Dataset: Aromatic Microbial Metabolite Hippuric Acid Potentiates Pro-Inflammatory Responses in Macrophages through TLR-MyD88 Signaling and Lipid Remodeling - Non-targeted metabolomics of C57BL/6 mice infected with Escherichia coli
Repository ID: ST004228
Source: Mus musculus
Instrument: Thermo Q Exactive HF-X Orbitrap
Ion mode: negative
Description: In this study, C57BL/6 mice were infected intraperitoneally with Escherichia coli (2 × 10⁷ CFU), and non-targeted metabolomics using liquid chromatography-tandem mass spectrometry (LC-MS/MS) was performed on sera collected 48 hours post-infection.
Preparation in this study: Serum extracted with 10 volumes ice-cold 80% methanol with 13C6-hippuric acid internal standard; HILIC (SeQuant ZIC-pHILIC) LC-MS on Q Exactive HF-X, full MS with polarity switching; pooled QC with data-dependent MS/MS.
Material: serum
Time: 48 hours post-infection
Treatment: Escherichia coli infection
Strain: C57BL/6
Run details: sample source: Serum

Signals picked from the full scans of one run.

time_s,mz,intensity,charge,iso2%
5,219.176,3.1e6,-,-
11,219.176,3.4e6,-,-
11,91.022,2.7e6,-,-
11,121.029,1.8e6,-,-
11,73.030,1.0e6,-,-
12,85.030,7.1e5,-,-
13,91.022,2.5e6,-,-
14,116.929,7.6e5,-,-
18,75.009,1.9e6,-,-
19,163.113,8.3e5,-,-
24,138.020,2.9e6,-,-
24,143.108,2.6e6,-,-
24,75.009,1.9e6,-,-
24,89.024,8.6e5,-,-
25,91.022,2.6e6,-,-
25,115.076,2.0e6,-,-
26,143.108,2.4e6,-,-
27,112.986,2.7e6,-,-
27,75.009,1.8e6,-,-
31,219.176,3.5e6,-,-
31,138.020,3.0e6,-,-
31,172.958,6.2e5,-,-
33,91.022,2.7e6,-,-
33,84.009,1.6e6,-,-
33,163.113,9.3e5,-,-
34,121.029,1.9e6,-,-
34,73.029,1.0e6,-,-
36,171.139,1.4e6,-,-
37,157.123,2.0e6,-,-
39,143.108,2.7e6,-,-
39,115.076,2.0e6,-,-
39,101.061,1.8e6,-,-
40,171.139,1.4e6,-,-
40,89.024,8.9e5,-,-
40,76.970,6.0e5,-,-
41,219.176,3.3e6,-,-
41,138.020,3.1e6,-,-
41,172.958,6.6e5,-,-
42,116.929,5.8e5,-,-
43,169.098,9.8e5,-,-
45,213.015,3.9e5,-,-
48,73.029,9.8e5,-,-
49,121.029,1.8e6,-,-
49,86.000,4.1e5,-,-
50,115.076,2.1e6,-,-
52,143.108,2.7e6,-,-
52,157.123,2.2e6,-,-
52,163.113,8.8e5,-,-
52,76.970,6.2e5,-,-
52,102.056,4.2e5,-,-
53,75.009,1.9e6,-,-
53,73.029,1.0e6,-,-
55,219.176,3.5e6,-,-
59,143.108,2.5e6,-,-
63,219.176,3.9e6,-,-
63,75.009,1.9e6,-,-
63,89.024,9.0e5,-,-
63,76.970,6.9e5,-,-
64,172.958,6.4e5,-,-
64,96.977,3.7e5,-,-
67,95.980,5.1e5,-,-
72,262.194,5.3e5,-,-
73,278.225,3.9e6,2,-
73,279.735,1.6e6,-,-
73,264.210,1.5e6,2,-
73,280.241,1.4e6,2,-
73,533.458,1.1e6,-,-
73,559.474,1.0e6,1,-
73,557.458,1.0e6,-,-
73,507.442,4.3e5,-,-
73,253.719,3.9e5,-,-
73,743.415,3.3e5,-,-
73,549.396,3.0e5,-,-
74,266.225,3.8e6,2,-
74,465.305,2.9e6,1,-
74,224.178,2.9e6,-,-
74,238.194,2.7e6,2,-
74,250.194,2.4e6,2,-
74,339.200,1.8e6,-,-
74,236.178,1.7e6,-,-
74,289.246,1.7e6,-,-
74,252.210,1.6e6,-,-
74,254.225,1.3e6,-,-
74,307.195,1.3e6,-,-
74,293.180,1.2e6,-,-
74,275.231,1.2e6,-,-
74,627.500,1.0e6,-,-
74,302.225,9.7e5,-,-
74,274.223,9.5e5,-,-
74,261.186,8.8e5,-,-
74,503.412,7.9e5,-,-
74,475.379,7.7e5,-,-
74,274.194,6.1e5,-,-
74,218.178,6.0e5,-,-
74,240.210,5.6e5,-,-
74,351.221,5.0e5,-,-
75,222.163,2.7e6,-,-
75,265.217,2.6e6,2,-
75,288.238,2.3e6,2,-
75,511.260,1.8e6,-,-
